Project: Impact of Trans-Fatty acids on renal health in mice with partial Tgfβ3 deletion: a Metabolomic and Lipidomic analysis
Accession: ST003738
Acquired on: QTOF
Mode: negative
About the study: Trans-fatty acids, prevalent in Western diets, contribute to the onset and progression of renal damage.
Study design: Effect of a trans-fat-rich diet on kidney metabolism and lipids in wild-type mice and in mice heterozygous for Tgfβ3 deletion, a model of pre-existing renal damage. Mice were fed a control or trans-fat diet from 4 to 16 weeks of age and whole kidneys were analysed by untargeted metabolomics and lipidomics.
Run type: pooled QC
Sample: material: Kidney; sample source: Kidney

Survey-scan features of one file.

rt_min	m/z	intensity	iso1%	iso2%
32.58	510.981	1.4e3	-	-
32.60	200.940	1.7e3	-	-
32.60	224.996	1.4e3	-	-
32.60	1163.712	9.6e2	-	-
32.60	340.856	9.3e2	-	-
32.62	258.916	3.0e3	-	-
32.62	188.947	1.7e3	-	-
32.62	103.950	1.3e3	-	-
32.62	660.971	1.1e3	-	-
32.62	203.973	1.1e3	-	-
32.63	198.941	2.2e3	-	-
32.63	174.998	2.0e3	-	-
32.63	560.978	1.4e3	-	-
32.63	191.931	1.3e3	-	-
32.63	254.986	1.3e3	-	-
32.63	592.837	1.1e3	-	-
32.63	676.796	9.0e2	-	-
32.65	147.941	1.3e3	-	-
32.65	304.983	1.3e3	-	-
32.65	806.978	1.2e3	-	-
32.65	354.979	1.2e3	-	-
32.65	942.940	9.1e2	-	-
32.67	126.936	1.9e3	-	-
32.67	128.933	1.6e3	-	-
32.67	241.051	1.4e3	-	-
32.67	610.975	1.3e3	-	-
32.67	424.984	1.2e3	-	-
32.67	178.911	1.1e3	-	-
32.67	172.987	1.1e3	-	-
32.67	876.953	9.8e2	-	-
32.67	710.970	8.9e2	-	-
32.68	160.893	3.6e3	-	-
32.68	204.941	3.6e3	-	-
32.68	202.940	3.2e3	-	-
32.68	146.898	3.1e3	-	-
32.68	227.071	2.6e3	-	-
32.68	201.941	2.6e3	-	-
32.68	135.045	2.4e3	-	-
32.68	145.895	1.9e3	-	-
32.68	154.991	1.8e3	-	-
32.68	137.024	1.8e3	-	-
32.68	206.942	1.6e3	-	-
32.68	1194.922	1.2e3	-	-
32.68	474.979	1.1e3	-	-
32.68	460.985	1.1e3	-	-
32.68	431.090	1.1e3	-	-
32.68	170.912	9.7e2	-	-
32.68	576.974	9.0e2	-	-
32.68	177.056	8.9e2	-	-
32.70	159.894	3.6e3	-	-
32.70	143.898	2.8e3	-	-
32.70	144.897	2.6e3	-	-
32.70	164.895	2.3e3	-	-
32.70	142.896	2.0e3	-	-
32.70	322.888	1.6e3	-	-
32.70	104.996	1.6e3	-	-
32.70	212.047	1.6e3	-	-
32.70	211.077	1.5e3	-	-
32.70	149.024	1.5e3	-	-
32.70	375.124	1.2e3	-	-
32.70	173.909	1.2e3	-	-
32.70	179.071	1.2e3	-	-
32.70	358.986	1.2e3	-	-
32.70	114.948	1.1e3	-	-
32.70	270.980	1.1e3	-	-
32.70	161.061	1.0e3	-	-
32.70	147.893	9.4e2	-	-
32.70	390.980	9.4e2	-	-
32.72	160.977	3.5e3	-	-
32.72	214.059	3.4e3	-	-
32.72	333.077	3.3e3	-	-
32.72	278.914	2.9e3	-	-
32.72	372.900	2.8e3	-	-
32.72	440.887	2.8e3	-	-
32.72	390.004	2.6e3	-	-
32.72	434.871	2.4e3	-	-
32.72	303.912	2.3e3	-	-
32.72	388.874	2.2e3	-	-
32.72	140.900	2.1e3	-	-
32.72	116.987	2.0e3	-	-
32.72	508.875	1.9e3	-	-
32.72	306.914	1.8e3	-	-
32.72	272.959	1.8e3	-	-
32.72	324.884	1.5e3	-	-
32.72	294.886	1.4e3	-	-
32.72	356.924	1.3e3	-	-
32.72	524.849	1.2e3	-	-
32.72	644.849	1.2e3	-	-
32.72	94.920	1.1e3	-	-
32.73	191.947	2.6e3	-	-
32.73	788.944	2.3e3	-	-
32.73	262.938	2.3e3	-	-
32.73	148.955	2.2e3	-	-
32.73	86.977	2.0e3	-	-
32.73	178.952	1.9e3	-	-
32.73	135.912	1.7e3	-	-
32.73	576.862	1.7e3	-	-
32.73	605.159	1.5e3	-	-
32.73	166.923	1.3e3	-	-
32.73	123.005	1.1e3	-	-
32.73	104.965	1.1e3	-	-
32.73	134.962	1.0e3	-	-
32.73	256.894	1.0e3	-	-
32.73	704.975	9.5e2	-	-
32.73	712.837	8.9e2	-	-
32.75	838.941	2.5e3	-	-
32.75	393.114	2.1e3	-	-
32.75	938.933	2.0e3	-	-
32.75	988.931	1.8e3	-	-
32.75	688.953	1.5e3	-	-
32.75	543.146	1.4e3	-	-
32.75	116.929	1.4e3	-	-
32.75	638.957	1.3e3	-	-
32.75	68.996	1.3e3	-	-
32.75	423.126	1.3e3	-	-
32.75	325.054	1.2e3	-	-
32.75	374.987	1.1e3	-	-
32.75	524.041	1.1e3	-	-
32.75	262.859	9.5e2	-	-
32.75	379.155	9.1e2	-	-
32.77	165.979	2.7e3	-	-
32.77	126.881	2.6e3	-	-
32.77	888.936	2.0e3	-	-
32.77	456.007	1.8e3	-	-
32.77	466.036	1.7e3	-	-
32.77	746.962	1.0e3	-	-
32.77	284.931	1.0e3	-	-
32.78	127.870	2.6e3	-	-
32.78	1065.991	1.5e3	-	-
32.78	940.946	1.4e3	-	-
32.78	352.919	1.3e3	-	-
32.78	588.960	1.2e3	-	-
32.78	128.996	1.2e3	-	-
32.78	217.861	1.1e3	-	-
32.78	393.172	9.9e2	-	-
32.78	218.869	9.6e2	-	-
32.78	170.871	9.2e2	-	-
32.78	173.871	9.0e2	-	-
32.80	125.873	3.6e3	-	-
32.80	352.854	1.9e3	-	-
32.80	309.963	1.3e3	-	-
32.80	206.974	1.2e3	-	-
32.80	297.153	1.1e3	-	-
32.80	236.978	9.3e2	-	-
32.82	383.982	2.1e3	-	-
32.82	890.951	1.7e3	-	-
32.82	172.990	1.6e3	-	-
32.82	796.960	1.2e3	-	-
32.82	990.943	1.2e3	-	-
32.82	128.974	1.1e3	-	-
32.82	404.978	9.1e2	-	-
32.82	412.971	9.1e2	-	-
32.83	512.970	1.6e3	-	-
32.83	420.840	1.4e3	-	-
32.83	1072.927	1.1e3	-	-
32.83	640.966	1.1e3	-	-
32.83	1040.939	1.1e3	-	-
32.83	95.953	1.0e3	-	-
32.83	94.981	9.1e2	-	-
32.85	129.976	2.1e3	-	-
32.85	61.989	1.5e3	-	-
32.85	460.984	1.1e3	-	-
32.85	353.202	9.8e2	-	-
32.87	742.955	1.3e3	-	-
32.87	462.973	1.3e3	-	-
32.87	896.953	1.1e3	-	-
32.87	368.892	1.0e3	-	-
32.87	760.967	8.9e2	-	-
32.87	224.030	8.9e2	-	-
32.88	610.975	1.0e3	-	-
32.88	473.285	9.1e2	-	-
32.88	654.979	9.1e2	-	-
32.88	149.008	9.1e2	-	-
32.88	104.954	8.9e2	-	-
32.90	322.977	8.9e2	-	-
32.92	656.883	2.8e3	-	-
32.92	119.932	1.2e3	-	-
32.92	94.923	9.7e2	-	-
32.93	492.970	3.0e3	-	-
32.93	792.858	1.5e3	-	-
32.93	250.145	1.2e3	-	-
32.93	238.933	9.0e2	-	-
32.95	542.967	3.1e3	-	-
32.95	724.870	2.1e3	-	-
32.95	562.966	1.7e3	-	-
32.95	802.814	1.2e3	-	-
32.95	1024.947	1.1e3	-	-
32.97	662.959	1.8e3	-	-
32.97	734.827	1.4e3	-	-
32.97	597.854	9.5e2	-	-
32.97	602.850	9.0e2	-	-
32.98	1023.975	2.7e3	-	-
32.98	776.960	1.3e3	-	-
32.98	626.970	1.0e3	-	-
32.98	860.844	9.4e2	-	-
33.00	642.961	1.8e3	-	-
33.00	826.956	1.1e3	-	-
33.00	507.875	9.3e2	-	-
33.00	876.953	9.2e2	-	-
33.02	188.943	1.2e3	-	-
33.03	592.964	2.1e3	-	-
33.03	262.912	1.2e3	-	-
33.03	736.826	9.3e2	-	-
33.03	376.926	9.1e2	-	-
33.05	338.869	9.7e2	-	-
33.07	192.929	3.3e3	-	-
33.08	328.904	2.9e3	-	-
33.08	194.924	2.6e3	-	-
33.08	148.918	1.5e3	-	-
33.08	926.949	9.2e2	-	-
33.10	174.908	1.4e3	-	-
33.10	726.964	1.2e3	-	-
33.10	600.853	1.2e3	-	-
33.10	643.849	1.1e3	-	-
33.12	396.892	3.2e3	-	-
33.12	530.867	1.5e3	-	-
33.12	260.916	1.4e3	-	-
33.13	737.557	1.2e3	-	-
33.13	1163.712	9.1e2	-	-
33.15	676.967	1.1e3	-	-
33.15	534.862	9.0e2	-	-
33.15	342.854	8.9e2	-	-
33.17	306.914	1.4e3	-	-
33.17	464.878	1.3e3	-	-
33.17	338.865	1.2e3	-	-
33.17	532.866	1.1e3	-	-
33.18	222.950	1.0e3	-	-
33.18	352.917	9.4e2	-	-
33.20	666.840	1.8e3	-	-
33.20	668.840	1.2e3	-	-
33.20	439.888	1.1e3	-	-
33.22	1036.992	1.7e3	-	-
33.22	136.894	1.1e3	-	-
33.22	466.874	9.5e2	-	-
33.23	188.947	1.4e3	-	-
33.23	132.978	1.1e3	-	-
33.27	296.915	8.9e2	-	-
33.30	170.913	1.1e3	-	-
33.33	692.957	1.4e3	-	-
33.33	141.890	1.1e3	-	-
33.37	856.951	9.9e2	-	-
33.37	1024.969	9.2e2	-	-
33.38	217.952	1.2e3	-	-
33.40	142.944	2.8e3	-	-
33.40	187.941	1.7e3	-	-
33.40	340.857	1.5e3	-	-
33.40	97.946	1.4e3	-	-
33.40	476.832	1.0e3	-	-
33.40	170.911	9.8e2	-	-
33.42	144.943	2.0e3	-	-
33.42	139.892	1.5e3	-	-
33.42	231.931	1.4e3	-	-
33.42	349.903	1.2e3	-	-
33.42	592.836	1.2e3	-	-
33.42	203.973	1.1e3	-	-
33.43	335.862	2.7e3	-	-
33.43	176.909	1.7e3	-	-
33.43	472.834	1.6e3	-	-
33.43	148.901	1.6e3	-	-
33.43	524.849	1.4e3	-	-
33.43	188.933	1.4e3	-	-
33.43	129.937	1.2e3	-	-
33.43	540.822	1.0e3	-	-
33.43	471.836	9.6e2	-	-
33.43	178.911	9.6e2	-	-
33.43	792.953	9.4e2	-	-
33.43	96.939	9.3e2	-	-
33.43	756.956	9.3e2	-	-
33.45	303.913	2.7e3	-	-
33.45	388.874	2.6e3	-	-
33.45	70.999	2.5e3	-	-
33.45	336.861	2.3e3	-	-
33.45	456.862	2.3e3	-	-
33.45	207.968	2.0e3	-	-
33.45	338.867	1.8e3	-	-
33.45	334.867	1.1e3	-	-
33.45	274.958	1.1e3	-	-
33.45	390.874	1.0e3	-	-
33.45	1095.931	9.5e2	-	-
33.45	424.910	9.3e2	-	-
33.45	455.863	9.0e2	-	-
33.47	372.900	2.8e3	-	-
33.47	86.977	2.5e3	-	-
33.47	324.883	2.4e3	-	-
33.47	276.897	2.2e3	-	-
33.47	272.960	2.1e3	-	-
33.47	440.887	2.0e3	-	-
33.47	188.946	1.5e3	-	-
33.47	586.818	1.4e3	-	-
33.47	466.822	1.3e3	-	-
33.47	137.909	1.3e3	-	-
33.47	356.924	1.3e3	-	-
33.47	638.832	1.3e3	-	-
33.47	157.931	1.3e3	-	-
33.47	654.805	1.2e3	-	-
33.47	576.863	1.1e3	-	-
33.47	602.792	1.0e3	-	-
33.47	256.894	1.0e3	-	-
33.47	387.877	1.0e3	-	-
33.47	670.779	9.9e2	-	-
33.47	98.939	9.9e2	-	-
33.47	293.886	9.5e2	-	-
33.47	458.863	9.3e2	-	-
33.48	175.963	3.7e3	-	-
33.48	322.887	3.5e3	-	-
33.48	418.894	2.8e3	-	-
33.48	136.863	2.8e3	-	-
33.48	450.845	2.6e3	-	-
33.48	262.937	2.4e3	-	-
33.48	306.912	2.3e3	-	-
33.48	1115.989	2.2e3	-	-
33.48	502.857	2.0e3	-	-
33.48	308.907	2.0e3	-	-
33.48	570.845	1.7e3	-	-
33.48	518.832	1.5e3	-	-
33.48	408.870	1.5e3	-	-
33.48	134.961	1.4e3	-	-
33.48	1165.985	1.2e3	-	-
33.48	716.776	1.0e3	-	-
33.48	163.977	9.8e2	-	-
33.48	351.904	9.7e2	-	-
33.50	294.886	3.4e3	-	-
33.50	321.902	3.3e3	-	-
33.50	90.905	3.2e3	-	-
33.50	176.951	2.5e3	-	-
33.50	178.952	2.1e3	-	-
33.50	140.995	2.0e3	-	-
33.50	166.924	1.9e3	-	-
33.50	211.918	1.8e3	-	-
33.50	449.849	1.5e3	-	-
33.50	213.916	1.3e3	-	-
33.50	104.965	1.3e3	-	-
33.50	774.950	1.3e3	-	-
33.50	452.846	1.3e3	-	-
33.50	424.843	1.2e3	-	-
33.50	489.829	1.2e3	-	-
33.50	1004.958	1.2e3	-	-
33.50	179.903	1.0e3	-	-
33.50	580.805	9.7e2	-	-
33.50	1140.935	8.9e2	-	-
33.52	800.956	3.2e3	-	-
33.52	310.861	3.0e3	-	-
33.52	437.814	2.9e3	-	-
33.52	94.917	2.8e3	-	-
33.52	199.900	2.8e3	-	-
33.52	148.956	2.7e3	-	-
33.52	172.868	2.7e3	-	-
33.52	850.952	2.6e3	-	-
33.52	138.907	2.4e3	-	-
33.52	147.960	2.4e3	-	-
33.52	122.932	2.3e3	-	-
33.52	186.934	2.1e3	-	-
33.52	275.903	2.0e3	-	-
33.52	207.919	2.0e3	-	-
33.52	309.860	1.9e3	-	-
33.52	182.897	1.8e3	-	-
33.52	421.841	1.7e3	-	-
33.52	263.868	1.7e3	-	-
33.52	296.883	1.6e3	-	-
33.52	312.857	1.6e3	-	-
33.52	114.949	1.5e3	-	-
33.52	248.888	1.5e3	-	-
33.52	824.947	1.5e3	-	-
33.52	482.814	1.5e3	-	-
33.52	468.829	1.5e3	-	-
33.52	197.890	1.4e3	-	-
33.52	1088.923	1.4e3	-	-
33.52	86.953	1.4e3	-	-
33.52	874.943	1.4e3	-	-
33.52	232.892	1.4e3	-	-
33.52	1019.957	1.3e3	-	-
33.52	674.958	1.3e3	-	-
33.52	193.857	1.2e3	-	-
33.52	162.933	1.2e3	-	-
33.52	119.932	1.2e3	-	-
33.52	204.956	1.2e3	-	-
33.52	154.899	1.1e3	-	-
33.52	454.848	1.1e3	-	-
33.52	305.860	1.0e3	-	-
33.52	1065.993	1.0e3	-	-
33.52	1054.954	1.0e3	-	-
33.53	988.930	2.6e3	-	-
33.53	1038.926	2.3e3	-	-
33.53	198.892	1.7e3	-	-
33.53	201.893	1.6e3	-	-
33.53	420.843	1.6e3	-	-
33.53	272.865	1.5e3	-	-
33.53	724.952	1.5e3	-	-
33.53	234.867	1.4e3	-	-
33.53	524.969	1.4e3	-	-
33.53	353.872	1.2e3	-	-
33.53	184.922	1.1e3	-	-
33.53	107.907	1.1e3	-	-
33.53	178.993	1.1e3	-	-
33.53	110.910	1.1e3	-	-
33.55	428.978	3.7e3	-	-
33.55	938.933	3.6e3	-	-
33.55	722.952	3.4e3	-	-
33.55	922.938	2.9e3	-	-
33.55	472.969	2.9e3	-	-
